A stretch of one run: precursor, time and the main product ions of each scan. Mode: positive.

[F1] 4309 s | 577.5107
strong (>30%): 95.085 97.100 109.100 121.100 123.115 135.115 577.512
medium (5-30%): 107.084 111.116 137.131 149.131 239.234 247.239 265.250

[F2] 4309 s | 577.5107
strong (>30%): 239.190 265.221
medium (5-30%): 123.048 135.061 137.084 149.077 151.128 165.099 221.206 247.206 313.250 321.291 503.492
weak (<5%): 163.120

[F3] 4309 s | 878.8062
strong (>30%): 577.511 579.527 605.543
medium (5-30%): 95.084 97.100 109.100 111.116 123.115 135.115 137.130 239.234 265.249 267.265 551.495

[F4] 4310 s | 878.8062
strong (>30%): 577.529 579.567 605.537
medium (5-30%): 551.532 861.797
weak (<5%): 549.607 633.605

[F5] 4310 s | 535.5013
strong (>30%): 225.164 281.239
medium (5-30%): 191.240 193.126 249.801 251.120 265.175 269.332 281.890 295.223 307.213 390.015 477.126 522.194

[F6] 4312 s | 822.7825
strong (>30%): 184.071
medium (5-30%): 206.759 305.731 363.997 490.223 497.355 523.462 549.478 577.513 605.514 778.143

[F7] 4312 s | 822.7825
strong (>30%): 523.470 549.608 551.514 683.434
medium (5-30%): 373.352 478.018 559.709 562.577 577.692 763.504 779.489 789.929 803.990 805.098

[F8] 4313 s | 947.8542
strong (>30%): 603.648 604.954 605.795 606.638 607.628 614.912 631.599 663.779 887.784 930.194
medium (5-30%): 589.590 617.523 643.652 648.054

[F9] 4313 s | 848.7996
strong (>30%): 315.998 322.002 404.920 546.365 564.492 584.237 678.936 689.374 714.940 751.731 831.209
medium (5-30%): 451.826 489.570 843.803

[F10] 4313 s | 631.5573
strong (>30%): 95.085 97.100 109.100 121.100 135.115 631.558
medium (5-30%): 93.069 107.084 111.116 123.116 149.131 247.239 265.250 293.280

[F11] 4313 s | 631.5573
strong (>30%): 265.212 293.226 349.295 557.520
medium (5-30%): 135.017 149.068 247.206 275.263 319.337 321.281 339.302 367.377 375.293 575.615

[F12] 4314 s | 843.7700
strong (>30%): 95.084 184.071
medium (5-30%): 97.100 107.084 109.100 111.116 121.100 123.116 135.115 149.131 185.075 289.249
weak (<5%): 124.998 527.474

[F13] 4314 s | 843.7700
strong (>30%): 587.643 601.514 825.841
medium (5-30%): 313.358 503.572 513.616 527.399 529.521 531.639 537.572 561.557 563.608 573.540 603.554

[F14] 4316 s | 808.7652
strong (>30%): 448.447 548.508 552.581 623.910 781.610 790.875 791.849
medium (5-30%): 184.097 376.407 563.622 678.656 691.064 696.596 778.777

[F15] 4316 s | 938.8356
strong (>30%): 592.628 593.708 921.955
medium (5-30%): 589.570 591.683 627.612 639.705 652.585 653.599 654.630 655.604 681.651 921.053
weak (<5%): 626.566

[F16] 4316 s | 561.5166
strong (>30%): 97.100 561.518
medium (5-30%): 95.085 109.100 111.115 121.100 123.115 125.131 135.115 137.131 245.225 263.234
weak (<5%): 107.084 151.146

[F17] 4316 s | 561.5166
strong (>30%): 135.102 174.930 225.264 245.195 263.133 281.290 305.325 319.378
medium (5-30%): 141.152 149.027 155.115 163.140 287.241 473.549

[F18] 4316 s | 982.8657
strong (>30%): 95.085 109.100 121.100 601.511 683.589 685.604
medium (5-30%): 97.100 123.115 135.115 149.131 263.234 265.249 603.527 655.558

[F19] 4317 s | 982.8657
strong (>30%): 683.741 965.882
medium (5-30%): 573.892 574.545 601.582 629.606 631.709 655.688 657.666 685.665 756.833 946.514 963.962
weak (<5%): 575.600

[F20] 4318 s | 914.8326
strong (>30%): 95.084 97.100 109.100 121.100 123.115 184.071
medium (5-30%): 111.116 135.115 573.524 574.517 602.560 630.538 632.555 658.579

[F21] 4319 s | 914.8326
strong (>30%): 630.578 631.661 632.676 658.634 896.860 897.939
medium (5-30%): 565.629 602.653 603.713 604.582 629.650 657.702 659.663 660.632

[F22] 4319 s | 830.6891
strong (>30%): 183.919
weak (<5%): 184.925 277.313 524.575 578.326 591.487

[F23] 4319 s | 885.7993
strong (>30%): 184.071
medium (5-30%): 185.075
weak (<5%): 186.076 579.526

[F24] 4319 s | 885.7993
strong (>30%): 603.673
medium (5-30%): 600.734 627.803 629.769 643.635 672.393 740.433 784.089 792.839 845.719 854.591 865.161 866.761 867.796

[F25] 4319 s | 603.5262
strong (>30%): 95.085 97.100 109.100 121.100 135.115 265.250 603.527
medium (5-30%): 93.069 107.084 111.116 123.115 149.131 163.146 247.239

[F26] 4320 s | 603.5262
strong (>30%): 265.196
medium (5-30%): 135.071 149.078 247.200 313.334 321.239 339.312 347.341 529.521 547.570
weak (<5%): 151.093 163.080 165.098 319.340

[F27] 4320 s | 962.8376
strong (>30%): 617.609 623.477 651.580 653.583 677.576 679.663 680.645 681.622 945.927
medium (5-30%): 625.771 678.563 682.735 705.600 707.724

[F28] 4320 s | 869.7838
strong (>30%): 203.177 315.265
medium (5-30%): 95.085 109.100 133.100 184.071 217.193 297.254 313.270 371.291 537.517 613.549 627.527 869.783

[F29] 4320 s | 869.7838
strong (>30%): 511.472 529.625 531.489 537.594 539.556 557.596 613.642 627.700 629.577 851.809
medium (5-30%): 315.303 476.317 585.697 599.560

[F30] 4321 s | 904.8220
strong (>30%): 577.511 603.527 605.542 631.557
medium (5-30%): 95.084 97.100 109.100 121.100 123.115 135.115 265.249 575.496 579.527 607.558

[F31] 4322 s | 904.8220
strong (>30%): 577.545 603.585 605.568 631.612
medium (5-30%): 575.538 579.547 607.609 633.622 887.868
weak (<5%): 551.582

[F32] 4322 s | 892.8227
strong (>30%): 95.084 97.100 109.100 311.233 566.515 578.515 591.526 592.530 593.542 594.546 605.543 606.545 619.558 620.561

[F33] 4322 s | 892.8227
strong (>30%): 565.576
medium (5-30%): 311.178 580.633 592.662 593.651 594.562 605.637 606.613 609.536 619.727 620.661 623.566 637.595 876.871

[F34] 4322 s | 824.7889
strong (>30%): 523.546 550.804 551.625 552.632
medium (5-30%): 184.059 524.368 537.553 565.616 683.797 733.830 765.849 766.861 807.071 807.806

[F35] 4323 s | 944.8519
strong (>30%): 95.084 97.100 109.100 121.100 123.115 135.115 645.572
medium (5-30%): 93.069 107.084 111.116 149.131 265.249 617.543 631.558

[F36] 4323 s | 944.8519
strong (>30%): 944.852
medium (5-30%): 617.619 631.663 645.704
weak (<5%): 589.513 603.635 612.689 659.596 660.665 661.745 662.593 671.571 926.878 928.026

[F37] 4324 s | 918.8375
strong (>30%): 95.084 109.100 592.530 606.544 618.545 619.558 620.561 646.576
medium (5-30%): 97.100 265.249 578.515 591.525 605.542 632.560

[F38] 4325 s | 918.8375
strong (>30%): 592.645 606.558 619.607 620.613 646.601 902.858 918.846
medium (5-30%): 578.556 591.559 604.605 605.763 618.622 632.705 645.686

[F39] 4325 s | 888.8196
strong (>30%): 566.554 603.437 604.616 632.926 633.777 653.473 660.677 729.600 738.350 853.118 870.617
medium (5-30%): 418.886 628.579 635.133

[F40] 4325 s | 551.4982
strong (>30%): 95.084 109.100 551.494
medium (5-30%): 97.100 111.116 123.115 137.131 151.146 239.234 439.200 495.262
weak (<5%): 125.129 165.161 221.223

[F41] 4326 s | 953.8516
strong (>30%): 388.095 457.442 485.392 574.638 657.713 673.621 697.299 787.536 892.314 894.085 897.467 924.927 936.204 936.922

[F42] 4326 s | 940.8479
strong (>30%): 95.085 109.100 184.071
medium (5-30%): 97.100 111.115 119.084 121.100 123.116 135.115 137.130 289.246 656.561 659.535 684.598

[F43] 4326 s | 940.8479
strong (>30%): 628.572 655.601 656.550 658.510 659.623 684.581 922.948 923.904
medium (5-30%): 601.673 613.662 630.483 631.586 634.662 686.674

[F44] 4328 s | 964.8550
strong (>30%): 947.934
medium (5-30%): 617.609 619.751 637.503 657.769 665.753 678.668 679.657 680.859 683.629 707.675 927.005 945.972 946.850

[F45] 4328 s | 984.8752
strong (>30%): 95.084 109.100 121.100 123.116 135.115 601.504 684.590 685.597 687.614
medium (5-30%): 97.100 107.084 149.130 600.500 683.583

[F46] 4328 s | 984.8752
strong (>30%): 967.986
medium (5-30%): 600.587 603.687 605.622 657.684 660.625 683.680 684.684 685.618 687.644 689.671 711.751 949.973 967.052

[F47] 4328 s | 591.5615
strong (>30%): 95.085 97.100 109.100 111.116
medium (5-30%): 93.069 98.103 112.119 121.100 123.115 125.131 135.115 137.131 149.131 265.249

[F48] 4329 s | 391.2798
strong (>30%): 279.169
medium (5-30%): 149.041 163.170 166.928 195.038 237.189 261.115 268.077 277.163 299.280 313.049 348.282 374.418
weak (<5%): 346.293

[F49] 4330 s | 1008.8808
strong (>30%): 991.893
medium (5-30%): 631.675 653.550 659.618 662.661 663.691 681.617 685.598 709.651 711.701 974.008 991.270
weak (<5%): 625.538 683.629

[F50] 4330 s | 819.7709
strong (>30%): 97.100 257.244
medium (5-30%): 95.084 111.115 123.115 125.131 184.071 551.493 563.526
weak (<5%): 109.100 400.777 414.957 586.275 612.782

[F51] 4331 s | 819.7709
strong (>30%): 563.575
medium (5-30%): 537.611 551.574
weak (<5%): 564.280 577.750 591.651

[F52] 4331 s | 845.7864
strong (>30%): 95.084 97.100 109.100 111.116 184.071 257.244
medium (5-30%): 121.100 123.115 135.115 149.130 163.146 265.249 577.511 589.545

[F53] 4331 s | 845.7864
strong (>30%): 563.584 589.602
medium (5-30%): 321.314 577.575
weak (<5%): 571.731 591.381 603.672 617.784 827.971

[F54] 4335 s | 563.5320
strong (>30%): 97.100 111.116 563.533
medium (5-30%): 95.084 107.085 109.100 121.099 123.115 125.132 135.115 137.132 239.232 265.250 323.289

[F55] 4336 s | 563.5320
strong (>30%): 281.180 307.259
medium (5-30%): 123.114 135.075 137.140 151.065 155.098 169.164 191.090 225.231 247.215 263.239 297.241 323.277

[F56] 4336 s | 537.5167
strong (>30%): 225.254 281.177 297.362
medium (5-30%): 127.116 141.114 155.137 165.203 169.117 183.192 520.132
weak (<5%): 137.122 224.025 309.342 479.276

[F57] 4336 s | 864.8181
strong (>30%): 563.522 564.526 565.630 591.644 847.854
medium (5-30%): 577.622 579.409 589.708 590.714 592.529 819.973 832.854 846.859
weak (<5%): 510.995

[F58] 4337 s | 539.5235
strong (>30%): 156.039 226.285 282.320 283.349
medium (5-30%): 125.152 127.126 184.224 206.222 227.268 240.284 263.206 270.210 299.361 310.347

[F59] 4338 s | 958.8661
strong (>30%): 603.526 631.557 659.588
medium (5-30%): 95.084 97.100 109.100 121.100 123.115 135.115 265.249 293.280 321.311 577.511 685.603

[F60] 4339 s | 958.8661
strong (>30%): 603.560 631.573 659.593 941.871
medium (5-30%): 575.557 577.551 685.599 687.728
weak (<5%): 549.528 657.597 923.892

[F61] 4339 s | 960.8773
strong (>30%): 95.085 604.530 605.533 632.560 633.564 660.591 661.595
medium (5-30%): 97.100 109.100 121.100 265.250 266.252 578.509 659.588

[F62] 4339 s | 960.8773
strong (>30%): 605.671 632.587 633.677 659.679 660.651 661.743 944.034
medium (5-30%): 578.715 579.619 603.712 604.754 631.650 687.724 943.301

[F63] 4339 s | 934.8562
strong (>30%): 95.084 109.100 184.071 578.514 579.518 606.545 607.549 633.568 634.577 635.580 660.592 661.595
medium (5-30%): 97.100 632.561

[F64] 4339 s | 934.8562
strong (>30%): 578.578 579.558 605.615 606.618 607.601 632.629 633.660 634.625 635.614 660.651 661.651 917.839
medium (5-30%): 577.566 659.648

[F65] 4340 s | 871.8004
strong (>30%): 97.100 184.071
medium (5-30%): 93.069 95.085 107.084 109.100 111.116 121.100 123.115 124.998 135.115 149.131 163.146 185.075

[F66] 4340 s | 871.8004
strong (>30%): 589.558 615.597
medium (5-30%): 587.595 601.570 603.560 617.672 629.567 853.923
weak (<5%): 321.319 555.576 561.597 563.618 591.663 797.880

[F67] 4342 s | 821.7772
strong (>30%): 564.608 565.662
medium (5-30%): 537.558 538.663 539.596 552.492 553.602 563.638 578.552 821.769
weak (<5%): 551.524 566.698 579.597 593.663

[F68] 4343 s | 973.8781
strong (>30%): 212.927 243.274 264.281 396.462 503.577 543.870 607.965 609.616 643.785 647.962 661.702 703.734 711.848 956.249

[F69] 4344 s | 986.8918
strong (>30%): 95.085 109.100 604.531 605.532 686.607 687.611
medium (5-30%): 97.100 121.100 123.115 135.115 265.250 266.253 603.524 685.602

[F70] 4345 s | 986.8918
strong (>30%): 604.574 686.693 687.682 969.938
medium (5-30%): 577.576 602.692 603.576 605.656 658.672 659.607 685.697 688.894 951.984 969.201

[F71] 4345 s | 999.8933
strong (>30%): 630.671 937.395 957.053 980.906 981.928 983.750
medium (5-30%): 242.088 590.366 641.641 717.626 735.614 787.631 888.281 967.192

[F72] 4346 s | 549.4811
strong (>30%): 95.084 97.100 109.100 121.100 123.115 135.115 549.480
medium (5-30%): 93.069 107.084 111.115 137.131 149.131 219.207 237.218

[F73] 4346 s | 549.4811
strong (>30%): 237.212 313.292 549.486
medium (5-30%): 211.190 219.245 239.142 265.238 475.563
weak (<5%): 135.096 137.127 151.182 247.260 293.218 321.227

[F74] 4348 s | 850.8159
strong (>30%): 552.605 578.597
medium (5-30%): 550.501 551.645 577.576 580.648 606.395 833.841 834.907
weak (<5%): 523.770 549.614 564.007 595.637 753.527

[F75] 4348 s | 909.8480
strong (>30%): 579.643 580.529 581.675 605.678 606.612 607.665 608.656 609.582 610.704 627.747 634.840 635.778 636.710 892.940

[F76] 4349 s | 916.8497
strong (>30%): 632.608 633.651 634.706 659.665 660.733 688.744 898.872
medium (5-30%): 577.528 586.681 603.671 604.632 631.609 661.759 689.648

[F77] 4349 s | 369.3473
strong (>30%): 95.085 109.100 135.115 147.115 161.131 369.347
medium (5-30%): 121.100 123.115 149.131 175.146 203.177 215.177 243.208 259.239

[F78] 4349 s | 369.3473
strong (>30%): 135.083 161.168 175.125 189.115 203.177 215.138 229.218 233.218 243.162 257.295 259.218 273.233 287.336
medium (5-30%): 149.144

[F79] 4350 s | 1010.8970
strong (>30%): 95.085 109.100 121.100 601.512 629.542 711.620 713.636
medium (5-30%): 97.100 123.115 135.115 149.131 265.249 683.589 685.603

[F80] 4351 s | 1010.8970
strong (>30%): 711.644 993.909
medium (5-30%): 601.563 603.620 627.606 629.594 683.709 685.687 687.754 713.753 975.934 993.115
weak (<5%): 631.642 657.574

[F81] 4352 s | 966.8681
strong (>30%): 949.804
medium (5-30%): 617.612 619.626 620.654 621.771 667.699 681.605 682.623 683.675 709.664
weak (<5%): 589.509 627.614 639.669 680.658

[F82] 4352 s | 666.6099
strong (>30%): 311.290 497.265 498.266
medium (5-30%): 150.092 210.910 263.038 361.221 433.792 476.117 488.853 554.332 555.371 591.842 650.289

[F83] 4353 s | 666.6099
strong (>30%): 184.106 217.265 242.802 268.239 277.288 284.075 312.190 446.061 477.343 574.726 592.557 610.697 620.857 625.045

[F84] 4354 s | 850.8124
strong (>30%): 551.554 577.539
medium (5-30%): 549.602 550.675 579.646 833.894
weak (<5%): 552.685 553.574 578.723 605.769 791.862 832.991

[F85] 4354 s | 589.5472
strong (>30%): 95.084 97.100 109.100 111.116
medium (5-30%): 93.069 107.084 121.100 123.115 125.132 133.100 135.115 137.130 149.131 265.249

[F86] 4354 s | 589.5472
strong (>30%): 245.182 289.264 307.255 309.319
medium (5-30%): 163.143 191.128 205.223 247.285 263.194 273.177 291.215 321.347 347.405 571.554

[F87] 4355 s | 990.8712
strong (>30%): 623.589 707.677 990.860
medium (5-30%): 597.596 625.585 679.639 708.719 709.740 710.661 733.667 735.272 973.862
weak (<5%): 626.535 651.622

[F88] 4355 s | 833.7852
strong (>30%): 184.071 185.074
medium (5-30%): 186.075 257.244
weak (<5%): 95.084 97.100 111.116 124.998 271.263

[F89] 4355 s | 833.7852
strong (>30%): 551.564 563.573 577.578
medium (5-30%): 509.686 537.618 549.604 565.690 591.527 605.739
weak (<5%): 239.225 578.862 716.658 772.518 816.004

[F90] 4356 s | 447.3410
strong (>30%): 141.186 287.967 289.185 429.388
medium (5-30%): 109.115 123.158 149.045 161.076 274.337 307.367 350.874 373.189 411.291 417.778

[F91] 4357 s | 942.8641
strong (>30%): 95.085 97.100 109.100 184.071 630.578
medium (5-30%): 136.970 141.954 175.175 269.740 313.266 332.284 425.223 615.596 728.734

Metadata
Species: Homo sapiens
MS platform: LTQ Orbitrap Velos
Preparation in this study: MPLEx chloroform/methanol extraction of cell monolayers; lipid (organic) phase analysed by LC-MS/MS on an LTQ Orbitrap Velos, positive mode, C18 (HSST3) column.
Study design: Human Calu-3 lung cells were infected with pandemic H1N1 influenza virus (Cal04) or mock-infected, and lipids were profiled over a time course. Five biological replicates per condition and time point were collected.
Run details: extract: MPLEx chloroform/methanol, organic phase (lipids); material: cultured lung cells, lipid extract; method: lipidomics LC-MS/MS, positive mode, C18 column, LTQ Orbitrap Velos; time: 24 h; strain: Calu-3; treatment: mock infection
Title: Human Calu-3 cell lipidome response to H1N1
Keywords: omics, lipidomics, H7N9
